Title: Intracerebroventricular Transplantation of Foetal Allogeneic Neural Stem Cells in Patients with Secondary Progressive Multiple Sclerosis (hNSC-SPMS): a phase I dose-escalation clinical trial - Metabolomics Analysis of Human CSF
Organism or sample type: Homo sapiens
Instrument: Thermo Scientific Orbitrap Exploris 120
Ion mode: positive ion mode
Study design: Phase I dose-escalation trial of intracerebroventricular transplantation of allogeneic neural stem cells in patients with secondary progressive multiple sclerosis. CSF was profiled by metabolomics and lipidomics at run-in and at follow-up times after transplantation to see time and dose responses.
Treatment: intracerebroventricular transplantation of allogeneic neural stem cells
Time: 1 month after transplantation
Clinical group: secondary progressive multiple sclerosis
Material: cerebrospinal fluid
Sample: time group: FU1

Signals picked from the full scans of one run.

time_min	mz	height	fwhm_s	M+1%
2.79	473.1152	4.5e5	2	28
2.79	294.9390	4.5e5	1	-
2.79	362.9264	4.4e5	2	-
2.79	828.5519	4.2e5	2	59
2.79	467.1240	4.0e5	2	15
2.79	876.5707	3.7e5	2	54
2.79	872.5393	3.6e5	2	65
2.79	856.5830	3.4e5	2	41
2.79	816.5886	3.3e5	4	49
2.79	171.9430	3.2e5	1	-
2.79	430.9138	3.1e5	2	-
2.79	83.0605	2.8e5	2	-
2.79	874.5551	2.7e5	2	47
2.79	788.5571	2.4e5	4	61
2.79	447.0999	2.4e5	2	25
2.79	916.5271	2.1e5	2	57
2.79	270.9778	2.0e5	2	-
2.79	900.5703	2.0e5	2	51
2.79	73.0466	1.9e5	2	-
2.79	173.9412	1.8e5	1	-
2.79	793.5433	1.7e5	1	35
2.79	448.1165	1.4e5	2	-
2.79	764.5573	1.4e5	2	-
2.79	359.0285	1.4e5	2	-
2.79	858.5966	1.3e5	3	41
2.79	431.0681	1.2e5	2	-
2.79	766.5374	1.0e5	4	-
2.79	553.1006	1.0e5	1	-
2.79	498.9014	9.9e4	2	-
2.79	814.5730	9.7e4	3	54
2.79	854.5689	9.6e4	4	52
2.79	753.5894	9.4e4	2	-
2.79	216.9226	9.3e4	2	-
2.79	503.1622	9.0e4	1	-
2.79	833.6521	8.4e4	2	61
2.79	942.5424	7.9e4	2	-
2.79	141.9586	7.6e4	2	-
2.79	822.5244	7.3e4	2	-
2.79	414.1072	6.4e4	1	-
2.79	896.5417	6.1e4	7	-
